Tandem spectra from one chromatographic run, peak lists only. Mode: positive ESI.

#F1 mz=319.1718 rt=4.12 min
84.0809:89 85.0659:37 106.0639:210 108.0796:58 110.0614:37 124.0751:155 132.0819:54 134.0595:243 135.0661:170 148.0756:999 149.0790:83 153.0210:34 166.0859:448 167.0880:38 176.0701:106 194.0820:168 202.9566:38 259.1334:40

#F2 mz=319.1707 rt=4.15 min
77.0387:51 79.0543:74 106.0654:289 108.0801:87 120.0828:56 134.0602:343 135.0638:82 136.0750:86 148.0752:999 149.0798:165 166.0847:615 167.0886:69 168.0806:45 176.0706:221 181.0580:54 194.0801:324 195.0834:42 259.1460:56

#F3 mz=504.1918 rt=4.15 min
110.9737:478 180.0992:850 210.9630:391 217.0784:633 218.1189:403 219.0903:738 228.9629:472 237.0840:434 249.1101:385 265.0865:664 281.0746:999 292.1698:409 299.0874:478 319.0543:403 327.1870:496 368.1242:968 382.1455:453 383.1635:397

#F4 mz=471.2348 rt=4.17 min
67.0540:104 69.0680:96 70.0744:91 81.0688:86 83.0483:154 109.1003:734 110.0707:209 124.0733:107 127.1124:453 140.0684:109 156.0750:105 285.1612:315 329.1435:114 343.1663:239 344.1736:999 345.1752:445 346.1793:86 347.1677:114

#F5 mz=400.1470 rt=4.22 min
115.9577:69 138.0903:82 180.1010:83 252.0800:71 265.0837:88 279.0593:74 280.0724:112 295.0615:169 309.0810:91 310.0848:117 311.0987:82 318.0453:86 321.0778:76 336.0602:140 351.0795:79 369.0975:999 370.0980:226 371.1008:113

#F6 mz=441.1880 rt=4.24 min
69.0702:451 73.0656:67 97.0648:192 105.0749:69 111.1157:228 115.0744:999 116.0801:54 140.0766:55 180.1025:99 195.0951:59 228.1190:54 236.1363:55 424.1356:63

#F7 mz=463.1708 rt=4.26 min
69.0699:133 115.0747:116 124.0745:119 137.0561:593 180.1012:391 194.0253:113 202.9605:105 220.9708:198 222.9660:84 233.1181:88 237.0726:999 251.1252:487 252.1250:120 253.0708:109 254.0710:80 317.0294:128 331.0826:73 344.1751:120

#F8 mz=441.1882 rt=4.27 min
69.0701:378 73.0635:101 97.0640:250 111.1157:152 115.0751:999 136.1144:46 209.0523:65 267.1214:48 428.3130:73

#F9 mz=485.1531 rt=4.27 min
62.9829:177 69.0693:162 95.0847:513 111.1175:270 113.0953:311 127.1095:121 141.0865:111 177.0466:210 180.0983:142 198.9649:590 242.9538:708 313.0297:329 327.0854:308 353.0759:121 357.0211:999 358.0176:232 371.0746:346 437.2942:122

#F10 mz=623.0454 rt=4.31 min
289.9407:55 331.9521:63 351.9620:77 391.9747:44 393.9705:143 413.9774:95 415.9727:118 455.9880:140 457.9842:58 475.9936:190 477.9875:293 540.0059:999 541.0062:111 558.0177:301 559.0190:45

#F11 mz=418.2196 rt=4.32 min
84.0804:67 120.0776:44 124.0769:86 177.0725:45 180.1010:82 235.1245:131 250.1442:57 279.0607:58 294.0335:54 294.1353:999 295.1369:195

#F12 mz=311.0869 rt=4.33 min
65.0384:39 92.0494:505 93.0550:39 108.0438:676 124.0506:31 125.0562:35 126.0645:33 127.0486:50 141.0524:121 154.0600:126 155.0677:37 156.0107:217 156.0765:999 157.0785:60 173.0575:115 218.0222:64 230.0784:43 245.1022:54

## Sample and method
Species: Homo sapiens
Acquired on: maXis
Material: feces
Clinical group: Crohn's disease
Study: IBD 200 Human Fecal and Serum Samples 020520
